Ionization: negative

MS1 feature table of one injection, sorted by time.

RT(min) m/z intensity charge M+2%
6.70 632.229 4.1e0 - -
6.71 506.112 5.5e1 - -
6.71 503.323 7.1e0 - -
6.71 136.894 4.1e0 - -
6.72 534.064 3.0e1 - -
6.72 535.070 2.5e1 - -
6.72 605.354 1.9e1 - -
6.72 125.931 1.1e1 - -
6.72 821.279 7.1e0 - -
6.72 165.907 5.8e0 - -
6.72 272.788 5.1e0 - -
6.73 661.251 2.5e1 - -
6.73 646.261 1.6e1 - -
6.73 784.144 4.1e0 - -
6.75 135.896 3.0e0 - -
6.76 178.982 1.5e1 - -
6.76 101.942 1.5e1 - -
6.76 216.858 4.1e0 - -
6.76 190.926 1.2e1 - -
6.77 543.297 1.1e1 - -
6.77 118.930 6.1e0 - -
6.78 469.776 6.1e0 - -
6.79 103.921 1.8e1 - -
6.79 114.936 1.2e1 - -
6.79 476.102 1.0e1 - -
6.79 123.904 5.1e0 - -
6.79 122.900 4.1e0 - -
6.80 100.932 1.9e1 - -
6.80 217.868 7.1e0 - -
6.80 112.986 6.1e0 - -
6.82 172.873 1.0e1 - -
6.82 444.135 5.8e1 - -
6.82 165.903 5.2e0 - -
6.83 146.938 1.7e1 - -
6.83 183.013 1.6e1 - -
6.86 178.977 1.7e1 - -
6.86 187.850 7.1e0 - -
6.87 127.872 5.1e0 - -
6.90 178.982 1.4e1 - -
6.90 101.936 1.2e1 - -
6.90 605.349 1.1e1 - -
6.90 129.884 5.1e0 - -
6.91 206.972 3.1e1 - -
6.93 150.917 4.1e0 - -
6.93 103.921 1.8e1 - -
6.93 750.403 4.7e0 - -
6.93 126.935 4.1e0 - -
6.93 119.909 3.0e0 - -
6.94 100.933 2.1e1 - -
6.94 134.990 1.8e1 - -
6.94 125.876 8.1e0 - -
6.95 145.930 1.7e1 - -
6.96 162.981 1.3e1 - -
6.96 644.283 3.0e0 - -
6.97 134.986 1.5e1 - -
6.97 114.939 1.0e1 - -
6.97 187.982 7.5e0 - -
6.98 490.081 6.1e0 - -
6.99 102.951 4.1e1 - -
6.99 378.779 7.1e0 - -
7.00 173.878 1.5e1 - -
7.01 171.937 6.1e0 - -
7.02 125.930 1.5e1 - -
7.02 661.297 3.0e0 - -
7.04 136.911 5.1e0 - -
7.04 103.926 1.8e1 - -
7.04 135.902 9.1e0 - -
7.06 206.976 3.2e1 - -
7.06 100.936 2.2e1 - -
7.06 492.097 1.1e1 - -
7.06 352.854 7.1e0 - -
7.07 172.868 7.1e0 - -
7.08 114.937 1.2e1 - -
7.08 137.903 3.0e0 - -
7.09 789.337 4.1e0 - -
7.10 117.926 1.6e1 - -
7.11 173.873 1.5e1 - -
7.11 118.995 1.3e1 - -
7.11 118.932 1.1e1 - -
7.11 352.865 9.1e0 - -
7.12 551.339 6.1e0 - -
7.12 467.790 4.1e0 - -
7.13 235.933 6.1e0 - -
7.14 117.931 2.0e1 - -
7.14 125.933 1.2e1 - -
7.14 112.985 1.0e1 - -
7.14 643.275 4.1e0 - -
7.15 146.940 2.3e1 - -
7.15 134.988 1.7e1 - -
7.15 162.982 1.5e1 - -
7.15 853.433 6.1e0 - -
7.15 143.987 5.1e0 - -
7.15 137.010 4.8e1 - -
7.15 100.933 2.4e1 - -
7.15 103.921 1.9e1 - -
7.16 178.976 1.4e1 - -
7.17 206.973 2.4e1 - -
7.17 114.936 1.2e1 - -
7.18 144.924 2.1e1 - -
7.19 112.986 1.2e1 - -
7.20 190.936 1.0e1 - -
7.20 145.926 1.5e1 - -
7.20 173.870 1.2e1 - -
7.22 527.291 5.1e0 - -
7.23 143.989 5.1e0 - -
7.25 130.893 4.1e0 - -
7.26 117.930 2.2e1 - -
7.26 125.876 5.1e0 - -
7.26 125.929 1.1e1 - -
7.26 171.935 1.1e1 - -
7.26 114.935 8.5e0 - -
7.26 118.941 5.1e0 - -
7.27 129.928 3.0e0 - -
7.28 100.935 3.0e1 - -
7.28 146.938 2.1e1 - -
7.28 174.877 1.8e1 - -
7.28 112.981 6.7e0 - -
7.28 135.902 6.7e0 - -
7.29 144.922 2.2e1 - -
7.29 134.898 8.1e0 - -
7.31 102.950 3.5e1 - -
7.32 547.350 9.1e0 - -
7.33 162.927 4.1e0 - -
7.34 242.175 4.5e1 - -
7.34 605.344 2.0e1 - -
7.34 134.990 1.8e1 - -
7.35 485.284 5.1e0 - -
7.35 806.282 4.1e0 - -
7.36 103.921 1.9e1 - -
7.36 118.936 1.2e1 - -
7.37 476.103 1.9e1 - -
7.37 173.873 1.7e1 - -
7.37 174.878 1.5e1 - -
7.37 101.947 6.6e0 - -
7.37 135.900 6.6e0 - -
7.37 189.865 5.1e0 - -
7.37 216.856 5.1e0 - -
7.38 262.856 1.4e1 - -
7.38 190.932 1.3e1 - -
7.39 145.930 2.1e1 - -
7.39 114.939 1.0e1 - -
7.40 492.102 7.1e0 - -
7.42 125.931 1.3e1 - -
7.42 235.929 6.1e0 - -
7.43 476.094 1.1e1 - -
7.43 129.932 6.1e0 - -
7.44 206.971 3.6e1 - -
7.44 587.339 1.0e1 - -
7.45 134.993 1.6e1 - -
7.46 162.980 1.8e1 - -
7.46 129.882 5.1e0 - -
7.46 136.909 4.7e0 - -
7.48 589.354 1.6e1 - -
7.48 589.344 1.9e1 - -
7.49 183.017 1.8e1 - -
7.49 103.918 1.4e1 - -
7.49 178.976 1.1e1 - -
7.49 708.273 5.6e0 - -
7.50 101.943 7.4e0 - -
7.50 154.942 7.1e0 - -
7.51 606.359 5.6e0 - -
7.53 102.952 3.0e1 - -
7.53 144.925 2.5e1 - -
7.54 145.932 2.1e1 - -
7.54 218.870 1.4e1 - -
7.54 125.873 1.0e1 - -
7.57 206.973 2.9e1 - -
7.57 125.929 1.4e1 - -
7.57 216.854 8.1e0 - -
7.58 112.984 7.5e0 - -
7.59 103.923 1.7e1 - -
7.59 183.019 1.0e1 - -
7.59 330.243 4.1e0 - -
7.59 134.986 1.2e1 - -
7.60 125.878 8.1e0 - -
7.61 136.896 7.1e0 - -
7.62 162.983 1.4e1 - -
7.62 171.878 5.1e0 - -
7.63 187.978 6.1e0 - -
7.64 199.851 3.0e0 - -
7.66 171.938 5.3e0 - -
7.67 469.772 7.1e0 - -
7.68 183.015 1.2e1 - -
7.68 126.929 6.1e0 - -
7.69 144.925 2.4e1 - -
7.70 101.935 8.1e0 - -
7.71 114.935 2.0e1 - -
7.72 173.932 5.8e0 - -
7.72 127.936 5.1e0 - -
7.73 160.905 8.1e0 - -
7.74 103.921 1.9e1 - -
7.74 127.872 8.1e0 - -
7.74 165.906 6.1e0 - -
7.74 122.895 5.1e0 - -
7.75 115.921 4.3e1 - -
7.75 206.974 2.9e1 - -
7.75 125.930 1.4e1 - -
7.75 173.871 1.1e1 - -
7.75 126.931 3.0e0 - -
7.76 102.950 3.6e1 - -
7.78 162.984 1.6e1 - -
7.79 117.930 2.5e1 - -
7.79 235.921 7.1e0 - -
7.80 146.942 2.3e1 - -
7.80 137.007 3.8e1 1 -
7.80 112.982 8.1e0 - -
7.81 100.931 3.1e1 - -
7.81 206.970 2.9e1 - -
7.81 145.929 2.4e1 - -
7.81 134.987 1.7e1 - -
7.83 262.862 8.7e0 - -
7.85 137.011 3.6e1 - -
7.85 114.942 1.3e1 - -
7.85 127.873 8.1e0 - -
7.85 216.857 8.1e0 - -
7.86 173.873 1.9e1 - -
7.86 135.902 8.1e0 - -
7.86 178.985 8.1e0 - -
7.86 165.907 7.1e0 - -
7.91 128.932 4.1e0 - -
7.91 137.007 3.4e1 - -
7.91 272.783 8.1e0 - -
7.91 125.874 7.1e0 - -
7.92 100.934 3.5e1 - -
7.92 563.101 1.7e1 - -
7.92 114.934 1.2e1 - -
7.92 118.935 1.0e1 - -
7.93 162.982 2.0e1 - -
7.93 173.868 1.6e1 - -
7.94 101.933 1.3e1 - -
7.94 114.938 1.3e1 - -
7.95 217.862 7.1e0 - -
7.97 134.989 1.8e1 - -
7.97 173.876 1.6e1 - -
7.99 146.939 2.1e1 - -
8.00 190.932 8.1e0 - -
8.02 117.931 2.3e1 - -
8.02 531.289 6.1e0 - -
8.02 634.014 1.2e1 - -
8.02 174.881 1.1e1 - -
8.02 165.902 7.1e0 - -
8.03 564.101 2.0e1 - -
8.04 378.788 4.1e0 - -
8.04 142.915 2.4e0 - -
8.05 135.899 6.5e0 - -
8.05 127.875 5.1e0 - -
8.06 476.092 8.1e0 - -
8.06 113.925 7.1e0 - -
8.07 235.923 1.3e1 - -
8.09 215.868 6.1e0 - -
8.09 543.096 4.1e0 - -
8.10 151.921 6.1e0 - -
8.10 560.084 4.1e0 - -
8.11 180.975 5.1e0 - -
8.12 173.871 1.6e1 - -
8.13 174.876 1.7e1 - -
8.13 183.019 1.3e1 - -
8.13 187.853 1.1e1 - -
8.13 509.231 9.1e0 - -
8.13 163.925 3.0e0 - -
8.13 125.930 2.0e1 - -
8.13 218.865 1.5e1 - -
8.13 183.013 1.3e1 - -
8.13 708.130 4.1e0 - -
8.14 146.941 2.1e1 - -
8.14 112.985 1.0e1 - -
8.14 134.898 9.1e0 - -
8.14 263.858 5.1e0 - -
8.15 110.950 6.1e0 - -
8.16 162.983 1.5e1 - -
8.17 117.928 2.5e1 - -
8.19 136.890 5.0e0 - -
8.19 112.989 9.1e0 - -
8.20 218.871 1.1e1 - -
8.21 562.097 3.5e1 - -
8.21 103.918 1.4e1 - -
8.21 217.863 9.1e0 - -
8.22 117.931 2.8e1 - -
8.22 187.855 1.0e1 - -
8.23 115.922 5.4e1 - -
8.23 206.976 2.8e1 - -
8.23 476.087 1.1e1 - -
8.24 135.899 7.1e0 - -
8.24 143.991 7.1e0 - -
8.25 173.869 1.5e1 - -
8.25 511.259 1.2e1 - -
8.25 125.878 7.1e0 - -
8.26 262.850 1.3e1 - -
8.27 137.009 4.1e1 - -
8.29 101.936 1.2e1 - -
8.30 162.984 1.8e1 - -
8.30 352.839 9.1e0 - -
8.30 190.922 1.4e1 - -
8.33 173.874 1.9e1 - -
8.34 134.987 1.5e1 - -
8.34 262.854 9.1e0 - -
8.35 218.873 1.2e1 - -
8.35 178.975 8.3e0 - -
8.35 135.904 8.1e0 - -
8.35 171.930 5.6e0 - -
8.35 134.895 1.3e1 - -
8.36 118.930 1.1e1 - -
8.36 562.095 5.1e0 - -
8.38 102.949 3.5e1 - -
8.38 469.774 7.1e0 - -
8.38 126.931 4.1e0 - -
8.39 114.934 1.1e1 - -
8.39 198.866 6.1e0 - -
8.40 112.990 7.1e0 - -
8.41 118.992 7.1e0 - -
8.41 125.926 2.2e1 - -
8.41 128.922 3.0e0 - -
8.42 100.933 3.2e1 - -
8.42 171.937 1.0e1 - -
8.42 173.938 8.1e0 - -
8.42 677.106 3.0e0 - -
8.43 183.015 1.5e1 - -
8.43 178.984 1.3e1 - -
8.43 127.875 9.1e0 - -
8.44 146.940 2.9e1 - -
8.44 117.930 2.7e1 - -
8.44 171.872 5.1e0 - -
8.45 217.864 1.0e1 - -
8.45 104.929 4.1e0 - -
8.46 125.877 1.6e1 - -
8.46 235.924 1.0e1 - -
8.46 223.028 5.7e0 - -
8.47 352.849 1.1e1 - -
8.48 187.984 1.1e1 - -
8.49 100.933 3.8e1 - -
8.50 125.931 2.2e1 - -
8.50 217.861 1.1e1 - -
8.51 173.874 2.4e1 - -
8.51 199.857 1.1e1 - -
8.51 379.796 5.1e0 - -
8.52 206.974 3.1e1 - -
8.52 162.986 1.8e1 - -
8.52 190.929 1.2e1 - -
8.52 103.924 1.3e1 - -
8.52 352.859 1.1e1 - -
8.54 134.986 1.1e1 - -
8.54 134.902 1.0e1 - -
8.54 137.899 4.1e0 - -
8.57 206.977 3.4e1 - -
8.57 126.936 5.1e0 - -
8.57 158.933 3.0e0 - -
8.58 112.986 1.2e1 - -
8.59 125.877 1.0e1 - -
8.62 171.932 9.1e0 - -
8.63 125.931 2.4e1 - -
8.63 174.866 1.9e1 - -
8.63 104.928 3.0e0 - -
8.63 144.924 2.6e1 - -
8.64 114.934 1.4e1 - -
8.64 217.862 1.0e1 - -
8.65 146.937 2.4e1 - -
8.66 105.936 5.1e0 - -
8.66 151.925 4.1e0 - -
8.67 559.295 5.1e0 - -
8.68 148.898 5.1e0 - -
8.68 127.874 5.1e0 - -
8.69 117.931 2.8e1 - -
8.70 206.974 2.8e1 - -
8.70 178.976 1.6e1 - -
8.71 135.898 8.1e0 - -
8.71 125.871 4.1e0 - -
8.71 190.871 4.1e0 - -
8.72 143.990 6.1e0 - -
8.74 171.934 5.1e0 - -
8.74 187.979 8.2e0 - -
8.74 589.367 4.1e0 - -
8.74 128.934 4.1e0 - -
8.77 117.926 2.7e1 - -
8.77 183.014 1.9e1 - -
8.77 178.980 1.6e1 - -
8.80 173.875 2.1e1 - -
8.80 134.990 1.4e1 - -
8.80 156.873 4.1e0 - -
8.81 162.983 2.0e1 - -
8.82 235.922 9.1e0 - -
8.83 113.931 7.1e0 - -
8.84 101.941 2.0e1 - -
8.85 136.895 8.1e0 - -
8.85 178.980 1.9e1 - -
8.85 218.872 1.3e1 - -
8.85 127.943 8.4e0 - -
8.85 104.931 4.7e0 - -
8.86 190.933 1.2e1 - -
8.88 187.984 5.5e0 - -
8.88 307.859 5.1e0 - -
8.89 154.937 4.1e0 - -
8.90 146.888 5.1e0 - -
8.90 188.918 4.1e0 - -
8.90 146.938 2.3e1 - -
8.91 137.009 4.0e1 - -
8.93 125.927 1.9e1 - -
8.93 112.989 1.0e1 - -
8.94 173.871 1.8e1 - -
8.96 647.012 3.5e1 - -
8.96 676.023 1.8e1 - -
